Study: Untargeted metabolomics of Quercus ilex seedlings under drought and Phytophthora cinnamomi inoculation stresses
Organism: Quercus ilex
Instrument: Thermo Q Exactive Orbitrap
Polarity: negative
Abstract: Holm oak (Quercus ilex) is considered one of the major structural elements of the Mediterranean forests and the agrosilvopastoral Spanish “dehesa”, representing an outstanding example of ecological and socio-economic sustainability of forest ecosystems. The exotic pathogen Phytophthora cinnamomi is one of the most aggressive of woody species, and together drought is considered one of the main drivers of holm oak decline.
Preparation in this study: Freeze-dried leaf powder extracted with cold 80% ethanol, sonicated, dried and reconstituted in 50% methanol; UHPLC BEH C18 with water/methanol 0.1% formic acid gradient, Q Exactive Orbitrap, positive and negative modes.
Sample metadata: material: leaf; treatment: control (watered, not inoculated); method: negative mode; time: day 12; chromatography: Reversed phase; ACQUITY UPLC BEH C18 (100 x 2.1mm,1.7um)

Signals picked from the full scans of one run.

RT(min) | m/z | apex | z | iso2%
13.13 | 304.9137 | 4.6e6 | 1 | -
13.13 | 402.8846 | 2.0e6 | 1 | 54
13.13 | 458.8373 | 7.5e5 | - | -
13.13 | 322.8626 | 5.5e5 | - | -
13.15 | 406.8806 | 7.5e5 | - | -
13.15 | 338.8935 | 5.0e5 | - | -
13.16 | 78.9590 | 4.5e6 | - | -
13.16 | 334.8973 | 1.5e6 | - | -
13.16 | 378.8670 | 1.4e6 | - | -
13.16 | 173.9260 | 1.1e6 | - | -
13.16 | 110.9428 | 1.0e6 | - | -
13.16 | 144.9039 | 1.0e6 | - | -
13.16 | 396.8673 | 9.3e5 | - | -
13.16 | 270.9062 | 6.1e5 | - | -
13.16 | 146.9385 | 5.8e5 | - | -
13.16 | 112.9399 | 5.8e5 | - | -
13.16 | 470.8719 | 5.8e5 | - | -
13.17 | 206.9726 | 4.1e6 | 1 | -
13.17 | 266.9100 | 2.0e6 | - | -
13.17 | 188.8937 | 1.2e6 | - | -
13.17 | 190.8908 | 1.1e6 | - | -
13.17 | 179.0141 | 9.6e5 | - | -
13.17 | 146.9008 | 7.8e5 | - | -
13.17 | 336.8951 | 7.7e5 | - | -
13.17 | 129.9363 | 5.9e5 | - | -
13.17 | 342.8602 | 5.4e5 | - | -
13.19 | 200.9194 | 2.0e6 | 1 | 69
13.19 | 190.9284 | 1.3e6 | - | -
13.19 | 527.4464 | 1.1e6 | 1 | -
13.19 | 318.8814 | 6.4e5 | - | -
13.20 | 198.9225 | 3.3e6 | - | -
13.20 | 154.9327 | 2.5e6 | - | -
13.20 | 156.9296 | 1.5e6 | 1 | 72
13.20 | 328.8803 | 1.3e6 | - | -
13.20 | 268.9069 | 1.2e6 | 1 | -
13.20 | 134.8751 | 1.1e6 | - | -
13.20 | 180.8619 | 8.8e5 | - | -
13.20 | 178.8649 | 8.6e5 | - | -
13.20 | 340.8633 | 8.5e5 | - | -
13.20 | 330.8781 | 7.5e5 | 1 | 50
13.21 | 136.8720 | 1.3e6 | - | -
13.21 | 272.8759 | 1.0e6 | - | -
13.21 | 160.8986 | 5.0e5 | - | -
13.23 | 264.9342 | 1.0e6 | - | -
13.23 | 452.8204 | 5.9e5 | - | -
13.24 | 204.8884 | 1.6e6 | - | -
13.24 | 310.8798 | 1.4e6 | - | -
13.24 | 346.8860 | 1.2e6 | - | -
13.24 | 170.8331 | 1.1e6 | - | -
13.24 | 250.8938 | 1.1e6 | - | -
13.24 | 300.8807 | 8.9e5 | - | -
13.24 | 115.9961 | 8.6e5 | - | -
13.24 | 113.5551 | 7.8e5 | - | -
13.24 | 180.9219 | 7.4e5 | - | -
13.24 | 260.8879 | 7.1e5 | - | -
13.24 | 256.8812 | 5.8e5 | - | -
13.25 | 325.1840 | 4.1e6 | 1 | 6
13.25 | 166.9936 | 3.9e6 | - | -
13.25 | 278.8987 | 2.7e6 | - | -
13.25 | 154.9735 | 2.6e6 | - | -
13.25 | 208.9168 | 2.6e6 | - | -
13.25 | 204.0301 | 1.5e6 | - | -
13.25 | 266.9188 | 1.4e6 | - | -
13.25 | 311.1684 | 1.3e6 | - | -
13.25 | 240.9430 | 1.2e6 | - | -
13.25 | 206.8854 | 8.9e5 | 1 | 74
13.25 | 252.8909 | 6.3e5 | - | -
13.25 | 241.9136 | 6.1e5 | - | -
13.25 | 265.1477 | 5.5e5 | - | -
13.25 | 520.9095 | 5.0e5 | - | -
13.27 | 297.1526 | 9.4e5 | - | -
13.27 | 302.8652 | 7.7e5 | - | -
13.27 | 249.0775 | 5.7e5 | - | -
13.27 | 334.8464 | 5.5e5 | - | -
13.27 | 258.8780 | 5.0e5 | - | -
13.27 | 103.9765 | 4.9e5 | - | -
13.28 | 248.0797 | 4.8e6 | 2 | -
13.28 | 164.9270 | 4.2e6 | - | -
13.28 | 112.9888 | 2.9e6 | - | -
13.28 | 324.8685 | 1.2e6 | - | -
13.28 | 326.8651 | 8.7e5 | - | -
13.28 | 113.0110 | 7.6e5 | - | -
13.28 | 241.0720 | 6.6e5 | - | -
13.28 | 246.8862 | 5.4e5 | - | -
13.29 | 248.8491 | 4.8e6 | - | -
13.29 | 246.8522 | 4.0e6 | - | -
13.29 | 250.8470 | 2.6e6 | - | -
13.29 | 197.8520 | 1.8e6 | 1 | -
13.29 | 112.4166 | 1.5e6 | - | -
13.29 | 146.9659 | 1.5e6 | - | -
13.29 | 309.9008 | 1.4e6 | - | -
13.29 | 396.9550 | 1.3e6 | - | -
13.29 | 113.5552 | 1.3e6 | - | -
13.29 | 240.9334 | 1.2e6 | - | -
13.29 | 195.8550 | 1.2e6 | - | -
13.29 | 112.9953 | 1.2e6 | - | -
13.29 | 113.0242 | 1.0e6 | - | -
13.29 | 213.9105 | 9.9e5 | - | -
13.29 | 166.9241 | 9.7e5 | - | -
13.29 | 238.8805 | 8.3e5 | - | -
13.29 | 252.8449 | 8.0e5 | - | -
13.29 | 232.9146 | 7.9e5 | - | -
13.29 | 421.9140 | 5.9e5 | - | -
13.29 | 196.8565 | 5.8e5 | - | -
13.29 | 218.8956 | 5.8e5 | - | -
13.29 | 514.8927 | 5.7e5 | - | -
13.31 | 231.8844 | 2.9e6 | - | -
13.31 | 135.8945 | 2.1e6 | - | -
13.31 | 195.9531 | 2.0e6 | - | -
13.31 | 176.8261 | 1.8e6 | - | -
13.31 | 191.9461 | 1.3e6 | - | -
13.31 | 112.4204 | 1.3e6 | - | -
13.31 | 233.8816 | 1.2e6 | - | -
13.31 | 178.9630 | 1.1e6 | - | -
13.31 | 132.9001 | 1.0e6 | - | -
13.31 | 292.9051 | 1.0e6 | - | -
13.31 | 194.8595 | 7.9e5 | - | -
13.31 | 230.9045 | 7.2e5 | - | -
13.31 | 268.8699 | 7.0e5 | - | -
13.31 | 232.8332 | 6.8e5 | - | -
13.31 | 181.9173 | 6.5e5 | - | -
13.31 | 243.9175 | 6.0e5 | - | -
13.31 | 104.9538 | 5.6e5 | - | -
13.31 | 344.8762 | 5.4e5 | - | -
13.32 | 244.9404 | 3.2e6 | - | -
13.32 | 246.9503 | 3.1e6 | - | -
13.32 | 132.9462 | 2.4e6 | - | -
13.32 | 181.9471 | 2.2e6 | - | -
13.32 | 351.8427 | 2.0e6 | - | -
13.32 | 156.9250 | 1.9e6 | - | -
13.32 | 102.9566 | 1.8e6 | - | -
13.32 | 208.9525 | 1.7e6 | - | -
13.32 | 111.9750 | 1.3e6 | - | -
13.32 | 216.8986 | 1.2e6 | - | -
13.32 | 126.9528 | 1.2e6 | - | -
13.32 | 175.9811 | 1.2e6 | - | -
13.32 | 79.9572 | 1.1e6 | - | -
13.32 | 328.9115 | 1.0e6 | - | -
13.32 | 126.9050 | 9.8e5 | - | -
13.32 | 112.4054 | 9.3e5 | - | -
13.32 | 119.9465 | 9.1e5 | - | -
13.32 | 123.0120 | 8.7e5 | - | -
13.32 | 108.9965 | 8.2e5 | - | -
13.32 | 230.8360 | 8.0e5 | - | -
13.32 | 94.9807 | 7.8e5 | - | -
13.32 | 156.8953 | 7.2e5 | - | -
13.32 | 111.9977 | 7.1e5 | - | -
13.32 | 350.8929 | 6.9e5 | - | -
13.32 | 188.8658 | 6.1e5 | - | -
13.33 | 113.5564 | 2.4e6 | - | -
13.33 | 112.4041 | 1.4e6 | - | -
13.33 | 113.5583 | 1.4e6 | - | -
13.33 | 113.5706 | 1.4e6 | - | -
13.33 | 353.8396 | 1.3e6 | - | -
13.33 | 305.0486 | 1.0e6 | - | -
13.33 | 274.8869 | 7.3e5 | - | -
13.33 | 330.9209 | 6.8e5 | - | -
13.33 | 91.4602 | 5.5e5 | - | -
13.33 | 158.9908 | 5.4e5 | - | -
13.35 | 112.4185 | 2.2e6 | - | -
13.35 | 293.0488 | 1.6e6 | - | -
13.35 | 382.9396 | 1.4e6 | - | -
13.35 | 289.9340 | 8.4e5 | - | -
13.35 | 287.0382 | 6.7e5 | - | -
13.35 | 171.0120 | 5.8e5 | - | -
13.36 | 178.9777 | 1.5e6 | - | -
13.36 | 208.9168 | 1.3e6 | - | -
13.36 | 212.9386 | 1.3e6 | - | -
13.36 | 434.8642 | 9.8e5 | - | -
13.36 | 428.8462 | 5.5e5 | - | -
13.37 | 284.9157 | 2.4e6 | - | -
13.37 | 336.8870 | 2.2e6 | - | -
13.37 | 117.9286 | 1.9e6 | - | -
13.37 | 110.9852 | 1.3e6 | - | -
13.37 | 184.9436 | 8.0e5 | - | -
13.37 | 398.8574 | 7.4e5 | - | -
13.37 | 316.8533 | 6.3e5 | - | -
13.37 | 296.8713 | 5.3e5 | - | -
13.39 | 232.9021 | 7.0e5 | - | -
13.39 | 184.9569 | 6.5e5 | - | -
13.40 | 330.8701 | 1.3e6 | - | -
13.40 | 132.8678 | 1.0e6 | - | -
13.40 | 277.0327 | 5.5e5 | - | -
13.41 | 142.9749 | 2.9e6 | - | -
13.41 | 270.8891 | 7.0e5 | - | -
13.41 | 250.9440 | 6.2e5 | - | -
13.41 | 134.8648 | 6.0e5 | - | -
13.46 | 227.9127 | 1.3e6 | - | -
13.46 | 367.8164 | 8.3e5 | - | -
13.47 | 345.8345 | 2.1e6 | - | -
13.47 | 412.8822 | 2.1e6 | - | -
13.47 | 315.8449 | 1.9e6 | - | -
13.50 | 142.9749 | 3.3e6 | - | -
13.50 | 89.0243 | 1.4e6 | - | -
13.51 | 391.8402 | 9.5e5 | - | -
13.52 | 293.8634 | 3.2e6 | - | -
13.52 | 413.8220 | 6.6e5 | - | -
13.52 | 410.7908 | 5.9e5 | - | -
13.54 | 443.8119 | 1.8e6 | - | -
13.54 | 465.7940 | 1.1e6 | - | -
13.54 | 96.9664 | 1.0e6 | - | -
13.54 | 358.8194 | 8.3e5 | 1 | -
13.54 | 294.8711 | 6.2e5 | - | -
13.55 | 109.0293 | 1.7e6 | - | -
13.56 | 563.7706 | 5.9e5 | - | -
13.62 | 112.9816 | 2.1e6 | - | -
13.62 | 145.9306 | 2.0e6 | - | -
13.62 | 109.0294 | 1.9e6 | - | -
13.62 | 541.7887 | 5.1e5 | - | -
13.72 | 191.0197 | 5.3e5 | - | -
13.73 | 112.9816 | 1.9e6 | - | -
13.78 | 91.0036 | 4.7e6 | - | -
13.82 | 96.9662 | 8.0e5 | - | -
13.85 | 75.0087 | 7.0e5 | - | -
13.85 | 314.8957 | 7.0e5 | - | -
13.88 | 91.0036 | 5.2e6 | - | -
13.88 | 194.9371 | 2.1e6 | - | -
13.92 | 98.9558 | 9.5e5 | - | -
13.93 | 247.8485 | 6.7e5 | - | -
14.00 | 142.9749 | 3.1e6 | - | -
14.03 | 112.9818 | 2.1e6 | - | -
14.04 | 112.9817 | 2.1e6 | - | -
14.07 | 87.0087 | 6.2e5 | - | -
14.21 | 112.9817 | 2.3e6 | - | -
14.22 | 75.0087 | 6.1e5 | - | -
14.38 | 89.0244 | 1.1e6 | - | -
14.40 | 112.9815 | 2.2e6 | - | -
14.44 | 112.9818 | 2.1e6 | - | -
14.51 | 75.0087 | 6.3e5 | - | -
14.55 | 112.9820 | 2.1e6 | - | -
14.64 | 142.9749 | 2.3e6 | - | -
14.64 | 98.9737 | 8.8e5 | - | -
14.73 | 98.9737 | 7.8e5 | - | -
14.75 | 112.9822 | 2.1e6 | - | -
14.82 | 112.9814 | 2.0e6 | - | -
14.82 | 112.9821 | 1.8e6 | - | -
14.92 | 75.0087 | 6.5e5 | - | -
14.92 | 113.0251 | 5.4e5 | - | -
14.93 | 113.9887 | 5.2e6 | - | -
